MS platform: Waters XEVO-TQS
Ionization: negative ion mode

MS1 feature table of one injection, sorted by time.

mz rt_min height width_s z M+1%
59.523 1.16 9.7e5 16 - -
240.950 1.16 9.4e5 27 - -
213.158 1.16 8.7e5 12 - -
58.370 1.19 6.3e6 12 - -
59.395 1.19 5.7e6 12 - -
169.164 1.19 3.4e6 12 - -
58.306 1.19 3.3e6 14 - -
59.459 1.19 2.7e6 16 - -
58.114 1.19 2.3e6 8 - -
136.375 1.19 1.9e6 16 - -
175.248 1.19 1.4e6 24 - -
59.844 1.19 9.2e5 16 - -
218.025 1.19 8.0e5 35 - -
174.927 1.19 7.5e5 8 - -
174.863 1.19 7.0e5 12 - -
58.434 1.22 1.0e7 14 - -
217.384 1.22 5.3e6 16 - -
141.307 1.22 2.3e6 22 - -
62.213 1.22 1.7e6 14 - -
58.178 1.22 1.6e6 12 - -
179.026 1.22 1.5e6 33 - -
255.485 1.22 1.5e6 29 - -
59.908 1.22 1.2e6 37 - -
282.956 1.22 9.8e5 27 - -
113.320 1.22 6.5e5 10 - -
169.356 1.26 1.2e6 14 - -
179.090 1.26 1.1e6 10 - -
233.265 1.29 1.7e6 29 - -
255.421 1.29 1.3e6 24 - -
283.084 1.29 9.8e5 20 - -
255.742 1.29 8.2e5 12 - -
112.872 1.29 8.0e5 14 - -
202.464 1.33 7.2e5 10 - -
183.060 1.36 1.7e6 29 - -
175.120 1.36 8.5e5 35 - -
227.182 1.43 9.8e5 29 - -
218.985 1.46 1.5e6 27 - -
227.118 1.46 1.5e6 18 - -
174.927 1.46 1.3e6 10 - -
219.177 1.46 1.1e6 27 - -
751.751 1.46 9.9e5 22 - -
62.085 1.50 2.1e6 18 - -
171.085 1.50 1.5e6 22 - -
178.642 1.50 1.4e6 22 - -
59.395 1.53 6.8e6 14 - -
217.384 1.53 4.1e6 16 - -
217.448 1.53 3.5e6 12 - -
61.829 1.53 2.6e6 14 - -
61.765 1.53 2.5e6 43 - -
62.021 1.53 2.4e6 18 - -
171.149 1.53 2.3e6 6 - -
59.587 1.53 2.2e6 8 - -
156.100 1.53 1.7e6 14 - -
171.213 1.53 1.5e6 27 - -
170.957 1.53 1.4e6 14 - -
174.991 1.53 1.4e6 39 - -
60.164 1.53 1.2e6 10 - -
112.616 1.53 9.0e5 10 - -
113.064 1.53 8.8e5 20 - -
157.381 1.53 8.3e5 16 - -
61.957 1.56 3.3e6 8 - -
61.893 1.56 2.6e6 12 - -
61.701 1.56 2.1e6 14 - -
137.336 1.56 1.6e6 12 - -
156.164 1.56 1.5e6 24 - -
170.765 1.56 1.3e6 14 - -
170.893 1.56 1.2e6 20 - -
226.990 1.56 1.1e6 27 - -
59.651 1.56 1.0e6 14 - -
226.542 1.56 9.8e5 20 - -
157.060 1.56 9.7e5 14 - -
170.829 1.56 8.3e5 16 - -
178.962 1.56 7.3e5 18 - -
136.183 1.60 3.3e6 14 - -
58.242 1.60 3.1e6 14 - -
217.512 1.60 2.9e6 10 - -
61.637 1.60 2.7e6 16 - -
135.607 1.60 2.5e6 27 - -
135.415 1.60 2.0e6 33 - -
234.738 1.60 1.9e6 18 - -
182.740 1.60 1.8e6 24 - -
135.991 1.60 1.8e6 37 - -
62.277 1.60 1.7e6 12 - -
61.573 1.60 1.6e6 39 - -
62.341 1.60 1.6e6 14 - -
180.819 1.60 1.5e6 18 - -
203.424 1.60 1.3e6 29 - -
170.573 1.60 1.3e6 18 - -
59.715 1.60 1.2e6 33 - -
178.450 1.60 1.1e6 18 - -
188.888 1.60 1.0e6 22 - -
224.428 1.60 9.6e5 18 - -
219.113 1.60 9.4e5 14 - -
58.434 1.63 1.2e7 16 - -
203.168 1.63 3.5e6 10 - -
225.069 1.63 3.2e6 33 - -
202.784 1.63 3.0e6 20 - -
225.325 1.63 2.9e6 12 - -
225.389 1.63 2.9e6 6 - -
203.040 1.63 2.8e6 16 - -
225.133 1.63 2.7e6 16 - -
135.671 1.63 2.7e6 14 - -
225.453 1.63 2.6e6 65 - -
225.005 1.63 2.6e6 16 - -
135.543 1.63 2.3e6 27 - -
62.149 1.63 2.1e6 12 - -
202.528 1.63 1.9e6 27 - -
224.556 1.63 1.8e6 12 - -
178.898 1.63 1.2e6 20 - -
140.474 1.63 1.2e6 14 - -
226.926 1.63 1.0e6 12 - -
179.218 1.63 9.3e5 16 - -
225.261 1.67 2.6e6 20 - -
224.684 1.67 2.6e6 31 - -
224.749 1.67 2.3e6 22 - -
225.197 1.67 1.6e6 16 - -
285.325 1.67 1.1e6 14 - -
174.863 1.67 1.0e6 10 - -
224.877 1.70 2.4e6 12 - -
224.941 1.70 2.4e6 18 - -
224.492 1.70 1.0e6 22 - -
224.620 1.73 2.6e6 27 - -
178.706 1.73 1.7e6 22 - -
178.514 1.73 1.0e6 33 - -
224.813 1.77 2.0e6 39 - -
255.165 1.80 1.6e6 10 - -
203.360 1.84 2.4e6 37 - -
225.581 1.84 2.3e6 63 - -
58.434 1.87 1.0e7 14 - -
135.287 1.87 7.6e6 16 - -
135.351 1.87 6.5e6 14 - -
133.301 1.87 6.2e6 14 - -
58.306 1.87 2.9e6 12 - -
225.517 1.87 2.2e6 8 - -
113.128 1.87 1.9e6 33 - -
157.125 1.87 1.7e6 20 - -
254.973 1.87 1.6e6 12 - -
133.237 1.90 1.2e7 14 - -
237.171 1.90 7.1e6 37 - -
58.178 1.90 1.9e6 31 - -
156.228 1.90 1.4e6 35 - -
218.857 1.90 1.3e6 18 - -
159.366 1.90 1.3e6 14 - -
283.276 1.90 1.2e6 29 - -
236.787 1.94 1.2e7 61 - -
332.645 1.94 7.7e6 39 - -
59.395 1.94 6.7e6 10 - -
136.888 1.94 6.4e6 16 - -
330.532 1.94 6.0e6 43 - -
333.029 1.94 5.6e6 43 - -
331.044 1.94 4.5e6 16 - -
133.365 1.94 3.6e6 12 - -
328.419 1.94 3.4e6 39 - -
331.172 1.94 3.2e6 14 - -
202.976 1.94 2.9e6 45 - -
328.739 1.94 2.9e6 39 - -
257.791 1.94 2.8e6 65 - -
254.845 1.94 2.5e6 20 - -
333.221 1.94 2.5e6 8 - -
157.893 1.94 2.5e6 12 - -
328.867 1.94 2.3e6 39 - -
182.996 1.94 2.3e6 35 - -
336.679 1.94 2.2e6 29 - -
158.854 1.94 2.0e6 16 - -
156.164 1.94 2.0e6 12 - -
113.192 1.94 1.8e6 39 - -
218.921 1.94 1.7e6 24 - -
158.149 1.94 1.7e6 16 - -
135.479 1.94 1.5e6 57 - -
155.972 1.94 1.5e6 33 - -
58.114 1.94 1.5e6 12 - -
113.256 1.94 1.4e6 20 - -
156.932 1.94 1.3e6 10 - -
135.223 1.97 1.2e7 16 - -
236.531 1.97 9.6e6 65 - -
231.216 1.97 9.1e6 14 - -
332.389 1.97 8.3e6 12 - -
233.329 1.97 6.7e6 14 - -
330.468 1.97 6.7e6 35 - -
231.280 1.97 6.4e6 12 - -
334.630 1.97 6.2e6 29 - -
330.404 1.97 5.9e6 14 - -
330.916 1.97 5.8e6 35 - -
332.901 1.97 5.4e6 35 - -
233.393 1.97 5.2e6 12 - -
330.852 1.97 4.8e6 37 - -
335.078 1.97 4.6e6 12 - -
334.182 1.97 4.5e6 10 - -
334.822 1.97 4.4e6 39 - -
334.566 1.97 4.4e6 59 - -
231.344 1.97 3.9e6 12 - -
137.272 1.97 3.8e6 16 - -
58.242 1.97 3.5e6 10 - -
239.093 1.97 3.4e6 18 - -
328.611 1.97 2.8e6 35 - -
182.740 1.97 2.7e6 53 - -
203.296 1.97 2.7e6 69 - -
336.743 1.97 2.4e6 57 - -
222.059 1.97 2.3e6 43 - -
221.611 1.97 2.3e6 63 - -
